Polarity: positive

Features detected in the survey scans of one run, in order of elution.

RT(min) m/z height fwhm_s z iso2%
14.85 574.483 1.9e1 5 - -
14.85 691.400 1.7e1 3 - -
14.85 688.612 1.2e1 6 - -
14.85 273.153 1.1e1 4 - -
14.86 140.998 5.6e1 9 - -
14.86 550.490 2.1e1 6 - -
14.86 927.158 1.4e1 6 - -
14.86 577.507 1.3e1 7 - -
14.86 686.463 1.2e1 5 - -
14.86 605.534 1.1e1 4 - -
14.87 606.558 2.6e1 3 - -
14.87 580.538 2.5e1 4 - -
14.87 241.880 1.5e1 5 - -
14.87 883.367 1.0e1 6 - -
14.87 633.561 1.0e1 4 - -
14.87 172.982 6.1e0 5 - -
14.87 494.442 2.8e1 22 - -
14.87 622.571 2.3e1 4 - -
14.87 664.609 1.0e1 4 - -
14.88 897.337 2.1e1 3 - -
14.88 624.572 1.7e1 5 - -
14.88 614.508 1.5e1 6 - -
14.88 466.397 1.4e1 2 - -
14.88 525.470 9.1e0 3 - -
14.89 505.219 5.3e1 17 - -
14.89 538.491 2.5e1 6 - -
14.89 758.498 1.7e1 4 - -
14.89 702.625 8.1e0 3 - -
14.89 102.093 7.7e0 3 - -
14.90 145.958 3.8e1 7 - -
14.90 596.565 1.5e1 5 - -
14.90 649.592 1.2e1 5 - -
14.91 562.495 2.4e1 4 - -
14.91 101.014 2.3e1 5 - -
14.91 521.457 1.2e1 5 - -
14.92 660.595 1.9e1 7 - -
14.92 563.476 1.4e1 5 - -
14.92 270.079 1.4e1 5 - -
14.92 690.608 9.1e0 4 - -
14.93 284.899 3.4e1 5 - -
14.93 580.527 2.5e1 6 - -
14.93 592.539 2.3e1 5 - -
14.93 648.585 2.2e1 4 - -
14.93 509.452 1.8e1 10 - -
14.93 541.506 1.1e1 4 - -
14.93 109.523 6.0e0 4 - -
14.93 101.974 9.0e0 4 - -
14.93 567.300 7.1e0 3 - -
14.94 100.016 4.4e1 7 - -
14.94 101.513 2.6e1 10 - -
14.94 898.328 8.8e0 5 - -
14.94 469.436 6.1e0 4 - -
14.95 144.984 3.2e1 5 - -
14.95 508.453 2.4e1 4 - -
14.95 596.551 2.3e1 7 - -
14.95 563.505 1.1e1 4 - -
14.95 490.412 1.0e1 4 - -
14.95 207.014 1.0e1 13 - -
14.95 619.580 9.1e0 3 - -
14.96 541.164 2.6e1 11 - -
14.96 634.578 2.1e1 3 - -
14.96 554.514 2.0e1 5 - -
14.96 636.583 1.7e1 7 - -
14.97 552.499 3.0e1 5 - -
14.97 524.479 2.4e1 5 - -
14.97 526.486 1.9e1 7 - -
14.97 492.416 1.8e1 8 - -
14.97 468.429 1.6e1 7 - -
14.97 100.962 1.4e1 7 - -
14.97 597.572 1.2e1 4 - -
14.97 628.535 1.1e1 7 - -
14.98 507.232 4.7e1 4 - -
14.98 580.538 3.4e1 7 1 -
14.98 592.529 3.2e1 4 1 -
14.98 620.552 2.7e1 11 - -
14.98 484.447 1.6e1 3 - -
14.98 453.753 3.4e1 3 - -
14.98 101.011 3.2e1 6 - -
14.98 534.455 3.1e1 3 1 -
14.98 840.431 1.2e1 5 - -
14.98 302.873 8.1e0 3 - -
14.98 112.878 7.1e0 5 - -
14.98 640.109 5.1e0 8 - -
14.99 618.534 2.3e1 8 - -
14.99 862.395 1.8e1 4 - -
14.99 567.518 1.5e1 4 - -
14.99 247.877 1.0e1 4 - -
14.99 102.510 9.1e0 8 - -
14.99 768.400 5.1e0 5 - -
15.00 245.870 4.1e1 3 - -
15.00 142.990 3.5e1 12 - -
15.00 604.538 2.8e1 3 - -
15.00 520.459 2.5e1 8 - -
15.00 603.353 2.0e1 5 - -
15.01 598.390 1.9e1 3 - -
15.01 215.120 1.0e1 11 - -
15.02 650.605 2.2e1 6 - -
15.02 897.326 2.0e1 9 - -
15.02 661.605 1.7e1 5 - -
15.02 113.519 1.3e1 7 - -
15.03 137.970 1.0e1 4 - -
15.04 562.489 2.5e1 5 - -
15.04 506.431 1.9e1 6 - -
15.04 313.896 1.6e1 3 - -
15.04 680.661 8.1e0 5 - -
15.04 624.594 3.1e1 3 - -
15.04 856.455 2.0e1 14 - -
15.04 652.624 1.6e1 7 - -
15.04 577.511 1.3e1 5 - -
15.05 895.320 3.6e1 5 - -
15.05 505.212 3.2e1 6 - -
15.05 508.447 2.3e1 5 - -
15.05 158.975 2.0e1 6 - -
15.05 609.550 1.9e1 5 - -
15.05 125.983 1.1e1 6 - -
15.05 160.982 6.1e0 6 - -
15.06 245.875 5.4e1 5 - -
15.06 608.560 4.0e1 3 - -
15.06 101.016 3.1e1 9 - -
15.06 548.470 3.0e1 4 - -
15.06 590.519 2.4e1 2 - -
15.06 638.605 2.4e1 5 - -
15.06 110.022 1.9e1 7 - -
15.06 452.389 1.5e1 4 - -
15.07 522.454 3.3e1 9 - -
15.07 642.536 1.8e1 6 - -
15.08 453.758 4.0e1 8 - -
15.08 895.345 3.7e1 3 - -
15.08 604.527 2.9e1 8 - -
15.08 548.486 2.9e1 7 - -
15.08 256.905 1.9e1 3 - -
15.09 496.447 3.2e1 5 - -
15.09 596.570 2.4e1 4 - -
15.09 244.882 1.9e1 6 - -
15.09 103.965 1.5e1 3 - -
15.09 541.167 3.4e1 5 - -
15.09 578.520 3.3e1 10 - -
15.09 156.992 2.9e1 13 - -
15.09 470.430 1.4e1 6 - -
15.09 282.261 1.3e1 7 - -
15.09 495.435 1.0e1 6 - -
15.10 144.987 5.0e1 6 - -
15.10 564.505 3.0e1 12 - -
15.10 674.598 1.5e1 3 - -
15.10 533.447 1.5e1 3 - -
15.10 665.645 1.0e1 4 - -
15.10 154.973 1.0e1 3 - -
15.11 494.768 1.7e1 3 - -
15.11 595.551 1.6e1 7 - -
15.11 569.540 1.5e1 9 - -
15.12 144.983 5.0e1 4 - -
15.12 647.576 1.9e1 5 - -
15.12 898.316 1.6e1 4 - -
15.12 643.556 1.5e1 9 - -
15.12 589.497 1.5e1 4 - -
15.13 562.494 3.2e1 6 - -
15.13 480.418 1.9e1 6 - -
15.14 604.551 3.2e1 4 - -
15.14 883.369 2.3e1 3 - -
15.14 244.878 2.2e1 6 - -
15.14 528.508 1.4e1 3 - -
15.14 102.132 1.4e1 10 - -
15.15 646.582 2.3e1 3 - -
15.15 652.619 2.3e1 4 - -
15.15 543.167 1.7e1 4 - -
15.15 511.455 1.6e1 8 - -
15.15 617.533 1.4e1 4 - -
15.15 663.597 1.4e1 3 - -
15.15 111.780 1.4e1 6 - -
15.15 111.959 1.0e1 3 - -
15.15 703.657 9.1e0 6 - -
15.15 145.955 4.9e1 8 - -
15.15 142.993 4.4e1 13 - -
15.15 534.460 2.9e1 5 - -
15.15 110.022 2.4e1 14 - -
15.15 525.469 1.3e1 4 - -
15.15 102.510 1.3e1 3 - -
15.15 285.894 1.2e1 5 - -
15.16 165.990 4.7e1 21 - -
15.16 101.512 4.3e1 10 - -
15.16 559.330 4.2e1 7 - -
15.16 101.014 3.9e1 9 - -
15.16 245.871 3.9e1 7 - -
15.16 138.980 3.3e1 13 - -
15.16 620.571 3.3e1 4 - -
15.16 895.333 3.0e1 4 - -
15.16 554.395 2.9e1 7 - -
15.16 670.581 1.6e1 4 - -
15.16 182.187 9.1e0 6 - -
15.17 620.558 3.8e1 6 - -
15.17 284.902 3.5e1 6 - -
15.17 468.422 2.2e1 5 - -
15.17 441.274 2.0e1 6 - -
15.17 614.523 2.0e1 4 - -
15.17 523.471 1.8e1 7 - -
15.17 101.972 1.6e1 5 - -
15.17 314.262 1.4e1 6 - -
15.18 453.749 3.5e1 11 - -
15.18 549.468 1.7e1 6 - -
15.18 447.215 1.1e1 7 - -
15.18 456.418 1.1e1 4 - -
15.18 449.236 9.1e0 5 - -
15.19 480.426 2.7e1 6 - -
15.19 616.537 2.6e1 6 - -
15.19 607.560 2.3e1 6 - -
15.20 608.562 3.3e1 5 - -
15.20 895.349 2.6e1 4 - -
15.20 560.473 2.4e1 8 - -
15.20 518.430 2.2e1 5 - -
15.20 537.475 1.7e1 7 - -
15.20 101.969 1.6e1 6 - -
15.20 527.489 1.2e1 4 - -
15.20 667.633 1.1e1 6 - -
15.20 149.025 1.0e1 9 - -
15.20 686.452 1.0e1 5 - -
15.20 861.405 4.6e1 14 - -
15.20 576.508 3.6e1 4 - -
15.20 117.965 3.3e1 28 - -
15.20 508.232 3.1e1 5 - -
15.20 413.244 2.5e1 7 - -
15.20 593.534 1.8e1 9 - -
15.20 619.545 1.6e1 5 - -
15.20 102.134 1.5e1 6 - -
15.20 185.985 1.4e1 4 - -
15.20 137.966 1.3e1 5 - -
15.20 573.474 1.1e1 5 - -
15.21 101.511 4.2e1 23 - -
15.21 100.962 3.0e1 13 - -
15.21 381.187 1.3e1 3 - -
15.21 519.426 1.2e1 4 - -
15.22 538.489 4.9e1 11 - -
15.22 636.589 3.6e1 6 - -
15.22 548.472 3.4e1 7 - -
15.22 658.570 2.5e1 13 - -
15.22 630.544 2.2e1 14 - -
15.23 648.598 2.9e1 4 - -
15.23 100.965 2.7e1 5 - -
15.23 167.988 2.2e1 8 - -
15.23 581.537 2.1e1 7 - -
15.23 301.132 1.8e1 4 - -
15.23 498.476 1.5e1 5 - -
15.23 603.521 1.5e1 7 - -
15.23 183.960 8.5e0 4 - -
15.24 144.983 4.4e1 4 - -
15.24 508.449 3.2e1 5 - -
15.24 114.019 3.2e1 33 - -
15.24 610.579 2.8e1 5 - -
15.24 532.448 2.6e1 4 - -
15.24 554.523 2.5e1 4 - -
15.24 244.874 1.8e1 3 - -
15.24 665.629 1.5e1 3 - -
15.24 715.150 1.5e1 4 - -
15.25 522.459 4.0e1 7 - -
15.25 146.984 2.8e1 4 - -
15.25 674.594 2.2e1 4 - -
15.25 156.990 2.1e1 4 - -
15.25 102.508 1.5e1 6 - -
15.25 541.508 1.3e1 4 - -
15.25 687.585 1.2e1 3 - -
15.25 288.886 1.1e1 4 - -
15.26 648.583 3.8e1 5 - -
15.26 510.467 2.9e1 4 - -
15.26 526.496 2.7e1 7 - -
15.26 676.625 2.1e1 6 - -
15.26 611.594 1.9e1 2 - -
15.26 740.629 9.1e0 5 - -
15.26 622.573 4.5e1 3 1 -
15.26 515.322 4.4e1 3 - -
15.26 101.012 4.3e1 6 - -
15.26 608.555 4.0e1 4 - -
15.26 548.477 3.5e1 3 - -
15.26 606.553 3.3e1 13 - -
15.26 618.538 3.1e1 7 - -
15.26 582.559 3.0e1 6 - -
15.26 602.512 3.0e1 9 - -
15.26 638.612 2.3e1 6 - -
15.26 591.523 2.0e1 2 - -
15.26 485.263 1.6e1 6 - -
15.26 927.149 1.6e1 4 1 -
15.27 568.535 4.0e1 10 - -
15.27 165.995 3.9e1 6 - -
15.27 620.565 3.4e1 5 - -
15.27 529.216 2.9e1 5 - -
15.27 883.384 2.6e1 6 - -
15.27 642.554 2.5e1 6 - -
15.27 671.573 1.3e1 4 - -
15.28 576.501 4.2e1 19 - -
15.28 704.637 1.9e1 6 - -
15.28 523.474 1.7e1 4 - -
15.28 509.247 1.3e1 6 - -
15.29 223.984 3.6e1 6 - -
15.29 610.572 3.5e1 9 - -
15.29 560.469 3.4e1 5 - -
15.29 146.980 3.3e1 9 - -
15.29 525.486 2.0e1 7 - -
15.29 105.960 9.2e0 6 - -
15.30 861.398 4.6e1 10 - -
15.30 524.484 3.3e1 5 - -
15.30 604.526 3.0e1 5 - -
15.30 646.592 2.6e1 9 - -
15.30 167.988 1.6e1 6 - -
15.31 606.546 4.7e1 10 - -
15.31 562.489 4.4e1 6 - -
15.31 594.544 3.8e1 9 - -
15.31 631.531 1.7e1 6 - -
15.31 436.324 1.6e1 3 - -
15.31 691.623 1.5e1 4 - -
15.31 246.875 1.4e1 6 - -
15.31 562.497 3.8e1 7 - -
15.31 466.346 2.7e1 2 - -
15.31 682.579 1.2e1 4 - -
15.32 578.529 4.1e1 5 - -
15.32 549.481 2.5e1 5 - -
15.32 600.510 2.5e1 4 - -
15.32 113.970 2.4e1 11 - -
15.32 572.469 2.2e1 4 - -
15.32 561.466 2.2e1 5 - -
15.32 567.511 1.9e1 6 - -
15.32 532.444 1.8e1 4 - -
15.32 101.969 1.6e1 11 - -
15.33 550.489 5.3e1 15 - -
15.33 245.872 4.2e1 3 - -
15.33 284.896 3.8e1 14 - -
15.33 670.562 1.9e1 5 - -
15.34 165.989 4.9e1 10 - -
15.34 862.409 2.5e1 17 - -
15.34 513.477 1.4e1 4 - -
15.35 674.598 2.8e1 5 - -
15.35 897.338 1.7e1 8 - -
15.35 657.547 1.6e1 3 - -
15.35 102.513 1.3e1 5 - -
15.35 640.503 1.1e1 7 - -
15.36 593.229 5.2e1 3 - -
15.36 541.176 3.4e1 3 - -
15.36 508.458 3.2e1 4 - -
15.36 314.263 1.6e1 6 - -
15.36 511.461 1.5e1 7 - -
15.36 497.457 1.1e1 4 - -
15.36 552.510 5.3e1 22 - -
15.36 596.562 4.4e1 8 - -
15.36 302.883 1.0e1 5 - -
15.37 604.525 3.7e1 3 - -
15.37 621.557 2.9e1 4 - -
15.37 569.532 1.8e1 6 - -
15.37 338.323 1.3e1 6 - -
15.38 603.516 2.4e1 6 - -
15.38 676.593 2.3e1 4 - -
15.38 726.630 1.2e1 7 - -
15.39 526.494 3.8e1 5 - -
15.39 660.584 3.3e1 5 - -
15.39 575.494 2.7e1 7 - -
15.39 758.522 2.4e1 3 - -
15.39 625.599 2.3e1 4 - -
15.39 470.430 1.7e1 3 - -
15.39 273.158 1.7e1 4 - -
15.40 383.257 5.5e1 2 - -
15.40 618.542 3.2e1 6 - -
15.40 450.342 2.9e1 4 - -
15.40 515.325 2.7e1 6 - -
15.40 167.992 2.2e1 11 - -
15.40 521.444 1.8e1 11 - -
15.40 492.412 1.8e1 7 - -
15.41 576.509 4.6e1 4 - -
15.41 566.522 4.6e1 5 - -
15.41 554.517 4.3e1 7 - -
15.41 535.460 2.3e1 12 - -
15.41 547.481 1.9e1 5 - -
15.42 861.412 5.1e1 8 - -
15.42 548.479 4.2e1 15 - -
15.42 553.504 2.3e1 3 - -
15.42 525.479 1.9e1 3 - -
15.42 710.603 1.2e1 5 - -
15.42 608.555 5.0e1 5 - -
15.42 562.488 4.9e1 3 - -
15.42 522.463 4.2e1 11 - -
15.42 512.482 3.4e1 11 - -
15.42 546.463 2.5e1 5 - -
15.42 704.635 2.2e1 3 - -
15.42 677.618 1.7e1 3 - -
15.42 467.241 1.3e1 4 - -
15.43 560.478 4.1e1 4 - -
15.43 245.876 3.3e1 7 - -
15.43 482.429 2.4e1 4 - -
15.43 758.507 2.3e1 4 - -
15.43 523.457 1.9e1 9 - -
15.43 587.485 1.7e1 2 - -
15.44 144.985 4.9e1 4 - -
15.44 146.980 3.3e1 18 - -
15.44 690.639 2.8e1 13 - -
15.44 549.488 2.0e1 5 - -
15.44 484.450 2.0e1 6 - -
15.45 508.237 2.7e1 6 - -
15.45 656.556 2.4e1 6 1 -
15.45 702.627 2.4e1 9 - -
15.45 541.165 2.0e1 4 - -
15.46 538.490 5.3e1 17 - -
15.46 620.564 4.4e1 3 - -
15.46 595.555 2.9e1 7 - -
15.46 542.526 2.7e1 5 - -
15.46 883.368 2.6e1 7 - -
